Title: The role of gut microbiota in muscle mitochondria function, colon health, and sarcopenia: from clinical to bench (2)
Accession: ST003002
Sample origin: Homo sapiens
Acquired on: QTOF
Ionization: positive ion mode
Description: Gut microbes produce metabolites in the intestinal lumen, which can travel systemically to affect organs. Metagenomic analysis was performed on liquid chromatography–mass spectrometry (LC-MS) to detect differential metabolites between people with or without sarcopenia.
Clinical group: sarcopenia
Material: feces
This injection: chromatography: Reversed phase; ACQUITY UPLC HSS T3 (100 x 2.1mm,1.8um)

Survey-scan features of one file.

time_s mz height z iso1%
420 323.183 4.5e2 - -
420 240.988 2.9e2 - -
420 416.197 8.0e2 - -
420 395.240 6.6e2 - -
420 107.967 4.4e2 - -
420 307.189 4.1e2 - -
420 347.182 3.8e2 - -
420 158.997 3.7e2 - -
420 265.179 3.5e2 - -
420 305.172 3.4e2 - -
421 353.229 3.8e2 - -
421 255.197 3.8e2 - -
421 293.210 1.2e3 - -
421 349.198 4.4e2 - -
422 311.221 6.7e2 - -
422 237.184 3.3e2 - -
422 95.085 3.2e2 - -
422 286.238 3.8e2 - -
422 277.178 3.4e2 - -
423 532.253 5.2e2 - -
423 81.070 3.6e2 - -
423 367.207 3.4e2 - -
423 515.226 5.8e2 - -
424 537.208 1.2e3 - -
424 619.311 4.6e2 - -
425 589.300 7.1e2 - -
425 645.323 2.7e2 - -
425 475.338 6.8e2 - -
425 607.311 5.8e2 - -
425 325.154 5.4e2 - -
426 303.170 1.0e3 - -
426 450.236 8.7e2 - -
426 621.327 6.5e2 - -
426 298.274 6.5e2 - -
426 470.383 4.0e2 - -
426 130.065 3.6e2 - -
426 275.200 2.4e2 - -
426 89.060 2.9e2 - -
427 817.456 1.1e3 1 48
427 189.091 9.5e2 - -
427 346.258 9.1e2 - -
427 446.206 7.9e2 1 40
427 287.237 3.4e2 - -
428 483.292 2.9e2 - -
429 579.315 3.2e2 - -
430 613.297 9.4e2 - -
430 342.373 3.6e2 - -
430 180.102 3.2e2 - -
430 468.248 6.2e2 - -
430 631.282 5.2e2 - -
431 412.306 4.2e2 - -
432 288.290 4.8e2 - -
433 298.273 4.6e2 - -
433 255.195 3.5e2 - -
435 318.300 8.9e2 - -
435 81.070 3.5e2 - -
436 392.281 1.3e3 1 26
436 337.236 2.9e2 - -
437 240.988 3.1e2 - -
438 258.279 9.9e2 - -
438 335.219 9.8e2 - -
438 305.173 3.9e2 - -
438 107.070 3.8e2 - -
438 307.189 3.5e2 - -
438 535.269 1.1e3 1 36
439 390.357 1.2e3 - -
439 369.347 5.6e2 - -
439 158.997 4.4e2 - -
439 89.060 3.4e2 - -
440 529.889 5.6e2 - -
440 323.183 3.4e2 - -
440 432.238 1.2e3 - -
441 119.085 1.0e3 - -
441 453.167 9.5e2 - -
441 621.327 3.9e2 - -
441 333.203 9.6e2 - -
441 291.193 9.4e2 - -
441 286.238 3.7e2 - -
442 261.101 3.0e2 - -
442 338.968 6.5e2 - -
442 337.235 5.7e2 - -
442 297.242 4.7e2 - -
442 349.198 4.4e2 - -
442 279.232 2.9e2 - -
443 414.321 3.2e2 - -
443 592.320 3.1e2 - -
443 365.193 2.8e2 - -
444 330.264 4.9e2 - -
444 201.055 3.7e2 - -
444 353.229 3.4e2 - -
445 327.007 4.1e2 - -
445 308.125 7.9e2 - -
446 329.005 3.6e2 - -
446 237.184 2.7e2 - -
446 585.269 6.2e2 1 54
446 440.336 4.0e2 - -
446 240.987 3.8e2 - -
447 369.224 4.5e2 - -
447 569.329 7.0e2 - -
447 509.271 4.2e2 - -
448 269.211 1.0e3 - -
448 592.319 4.3e2 - -
448 357.278 8.0e2 - -
448 251.201 7.0e2 - -
448 281.247 6.1e2 - -
448 364.270 3.5e2 - -
449 286.238 3.8e2 - -
449 583.252 8.3e2 - -
450 355.263 5.0e2 - -
450 888.518 1.2e3 1 53
450 413.266 1.0e3 - -
450 408.310 9.7e2 - -
450 396.310 6.0e2 - -
453 282.279 1.2e3 - -
453 240.987 3.2e2 - -
454 675.540 1.1e3 1 38
454 474.227 1.1e3 - -
454 407.301 8.2e2 - -
454 789.464 6.0e2 1 56
454 416.216 3.1e2 - -
455 434.312 4.8e2 - -
458 286.144 9.3e2 - -
458 328.248 5.7e2 - -
459 429.239 1.0e3 - -
459 426.261 9.7e2 - -
459 819.513 7.4e2 - -
459 408.311 6.6e2 - -
459 498.243 5.4e2 - -
459 309.258 4.1e2 - -
459 591.317 4.1e2 - -
459 81.070 2.9e2 - -
460 303.308 2.7e2 - -
461 269.211 9.9e2 - -
462 655.365 4.4e2 - -
462 714.491 4.0e2 - -
463 446.253 1.1e3 - -
463 91.055 1.1e3 - -
463 295.117 7.0e2 - -
463 107.086 6.8e2 - -
463 846.439 6.8e2 1 51
463 515.273 2.6e2 - -
464 473.264 1.1e3 1 40
464 397.200 4.3e2 - -
465 372.311 4.9e2 - -
466 303.309 3.2e2 - -
466 490.351 6.0e2 - -
466 394.291 3.4e2 - -
467 346.258 5.0e2 - -
467 411.249 9.5e2 - -
467 406.294 9.2e2 - -
467 295.227 7.5e2 - -
467 251.201 7.3e2 - -
467 570.457 2.3e2 - -
468 466.352 4.7e2 - -
468 271.063 1.2e3 - -
469 581.238 3.9e2 - -
469 535.269 4.5e2 - -
470 273.060 3.3e2 - -
470 328.284 3.7e2 - -
471 309.204 6.3e2 - -
471 158.997 4.1e2 - -
471 480.212 3.8e2 - -
472 333.203 8.1e2 - -
472 229.141 3.1e2 - -
473 291.193 9.7e2 - -
473 207.158 2.7e2 - -
474 240.987 3.8e2 - -
474 262.981 8.1e2 - -
474 228.197 2.7e2 - -
475 321.240 9.1e2 - -
475 375.250 4.7e2 - -
475 80.948 3.4e2 - -
476 107.967 5.3e2 - -
476 104.993 8.6e2 - -
477 335.219 1.0e3 - -
477 453.167 9.8e2 - -
477 119.085 7.8e2 - -
477 741.401 5.0e2 - -
477 851.396 5.8e2 - -
478 349.198 4.5e2 - -
478 89.060 3.3e2 - -
479 207.159 3.0e2 - -
480 462.259 8.5e2 - -
480 442.353 7.6e2 - -
480 591.317 4.0e2 - -
481 494.322 5.8e2 - -
483 229.141 2.9e2 - -
484 307.189 2.6e2 - -
484 386.327 8.1e2 - -
485 453.166 5.0e2 - -
486 432.238 1.2e3 1 24
486 300.290 1.1e3 - -
486 119.085 8.4e2 - -
486 81.070 3.3e2 - -
486 312.160 4.0e2 - -
487 415.282 1.1e3 - -
487 375.289 7.2e2 - -
487 892.550 6.8e2 1 49
487 339.268 4.1e2 - -
487 517.349 2.2e2 - -
488 281.247 1.2e3 - -
488 466.352 8.7e2 - -
489 591.316 6.7e2 - -
489 311.221 5.8e2 - -
489 298.246 2.6e2 - -
490 307.189 2.5e2 - -
493 229.141 3.0e2 - -
493 320.228 3.0e2 - -
494 80.948 2.9e2 - -
495 240.987 3.2e2 - -
495 468.368 2.9e2 - -
495 378.300 6.2e2 - -
495 418.292 5.2e2 - -
495 298.246 3.3e2 - -
496 418.389 9.3e2 - -
497 767.579 1.0e3 1 45
497 375.289 5.4e2 - -
497 516.232 4.7e2 - -
497 339.268 4.5e2 - -
498 823.541 1.3e3 1 53
498 410.326 9.1e2 - -
498 473.239 8.0e2 - -
499 805.557 1.1e3 1 48
500 373.273 6.0e2 - -
500 537.303 9.6e2 - -
500 355.263 3.4e2 - -
501 429.240 8.6e2 - -
502 591.316 5.4e2 - -
502 520.339 7.2e2 - -
502 309.205 3.9e2 - -
503 332.279 4.8e2 - -
503 482.315 3.2e2 - -
503 269.211 3.1e2 - -
504 314.269 1.0e3 - -
504 468.368 1.0e3 - -
504 89.060 2.7e2 - -
504 81.070 2.6e2 - -
504 282.250 2.4e2 - -
505 415.211 4.0e2 - -
505 289.141 3.9e2 - -
505 351.214 4.8e2 - -
505 267.159 3.0e2 - -
506 335.219 5.8e2 - -
506 82.998 3.1e2 - -
507 291.194 4.8e2 - -
507 157.974 6.0e2 - -
507 338.967 3.8e2 - -
508 256.964 1.2e3 - -
509 468.368 8.5e2 - -
509 454.292 4.9e2 - -
509 158.997 2.8e2 - -
510 414.236 6.9e2 - -
510 537.302 5.2e2 - -
511 515.332 3.3e2 - -
511 415.212 1.1e3 - -
511 517.348 3.9e2 - -
512 437.193 1.2e3 - -
512 320.228 3.8e2 - -
512 400.378 3.7e2 - -
512 262.981 6.4e2 - -
512 80.948 4.1e2 - -
513 158.964 3.3e2 - -
513 570.915 2.2e2 - -
514 357.203 4.3e2 - -
514 496.339 8.6e2 - -
515 541.280 6.3e2 - -
516 337.235 9.6e2 - -
517 89.060 3.1e2 - -
518 245.151 1.1e3 - -
518 445.330 5.6e2 - -
518 229.139 3.1e2 - -
521 498.255 4.8e2 - -
521 591.316 5.8e2 - -
521 907.576 4.4e2 - -
521 492.245 4.3e2 - -
521 399.358 3.6e2 - -
521 346.257 2.7e2 - -
522 444.367 4.5e2 - -
523 374.363 3.0e2 - -
523 320.228 2.7e2 - -
526 506.404 1.2e3 1 31
526 104.108 1.0e3 - -
526 534.295 8.8e2 - -
526 597.281 4.3e2 - -
526 618.246 3.4e2 - -
527 411.356 3.8e2 - -
528 425.341 4.0e2 - -
528 443.351 4.8e2 - -
528 424.342 3.6e2 - -
529 501.355 5.3e2 - -
529 600.415 4.9e2 - -
530 311.222 2.8e2 - -
532 470.384 5.2e2 - -
532 449.285 3.3e2 - -
533 124.024 8.4e2 - -
533 409.257 4.9e2 - -
533 121.102 3.4e2 - -
533 369.263 6.7e2 - -
533 189.163 5.8e2 - -
533 359.197 4.3e2 - -
534 298.246 2.9e2 - -
534 81.070 3.6e2 - -
535 279.232 1.2e3 - -
536 570.916 3.0e2 - -
537 130.159 5.4e2 - -
537 186.119 3.3e2 - -
538 89.060 3.4e2 - -
538 229.141 3.8e2 - -
538 502.290 2.6e2 - -
539 480.307 6.4e2 - -
539 427.303 3.5e2 - -
541 389.265 6.2e2 - -
541 367.284 8.8e2 - -
542 438.298 7.3e2 - -
543 522.355 8.9e2 1 35
543 452.321 5.6e2 - -
543 457.277 4.3e2 - -
543 293.210 3.5e2 - -
544 544.336 2.9e2 - -
548 320.228 4.2e2 - -
548 277.216 3.6e2 - -
548 482.360 3.3e2 - -
549 317.209 5.9e2 - -
549 332.279 2.9e2 - -
550 89.060 3.7e2 - -
551 425.341 5.6e2 - -
551 229.141 3.6e2 - -
552 501.354 9.8e2 - -
552 289.252 8.5e2 - -
552 80.948 5.4e2 - -
553 271.242 1.2e3 - -
553 358.368 9.4e2 - -
553 351.250 3.4e2 - -
553 502.357 2.5e2 - -
555 443.351 5.1e2 - -
556 326.378 1.3e3 1 26
556 186.119 2.8e2 - -
557 322.274 1.0e3 - -
557 452.372 6.7e2 - -
559 570.916 2.8e2 - -
559 409.198 2.7e2 - -
560 281.172 3.3e2 - -
562 104.993 1.1e3 - -
562 532.336 8.4e2 - -
562 581.274 4.3e2 - -
562 228.129 6.2e2 - -
564 618.427 1.1e3 1 35
565 837.524 5.1e2 - -
566 307.263 4.1e2 - -
566 209.190 3.1e2 - -
566 89.060 2.6e2 - -
567 411.322 1.1e3 - -
567 289.253 5.5e2 - -
567 482.403 2.8e2 - -
567 453.330 2.6e2 - -
567 727.510 4.8e2 - -
567 398.327 4.8e2 - -
567 397.232 3.8e2 - -
569 320.229 3.0e2 - -
570 335.218 4.4e2 - -
571 337.235 4.6e2 - -
571 526.430 2.7e2 - -
572 570.456 3.0e2 - -
573 501.354 5.1e2 - -
573 570.916 3.4e2 - -
573 351.214 3.1e2 - -
573 207.159 3.6e2 - -
574 301.141 9.3e2 - -
574 229.140 3.9e2 - -
575 149.023 1.0e3 - -
575 279.159 6.0e2 - -
576 400.341 2.9e2 - -
576 570.916 2.9e2 - -
576 333.203 4.2e2 - -
576 482.405 3.0e2 - -
577 320.228 2.7e2 - -
577 321.239 3.4e2 - -
577 89.060 2.8e2 - -
578 295.164 5.4e2 - -
578 395.277 4.7e2 - -
578 281.247 2.9e2 - -
581 482.403 3.0e2 - -
581 618.427 2.8e2 - -
582 158.964 4.5e2 - -
584 615.459 3.9e2 - -
584 295.227 3.7e2 - -
584 441.371 2.7e2 - -
585 617.474 3.5e2 - -
585 620.318 3.1e2 - -
585 526.430 3.0e2 - -
585 597.447 4.6e2 - -
585 524.370 3.3e2 - -
585 293.211 2.9e2 - -
588 107.967 7.6e2 - -
588 588.293 6.3e2 - -
588 207.158 3.6e2 - -
590 570.457 2.9e2 - -
590 482.322 2.8e2 - -
592 333.203 2.9e2 - -
593 349.274 9.7e2 - -
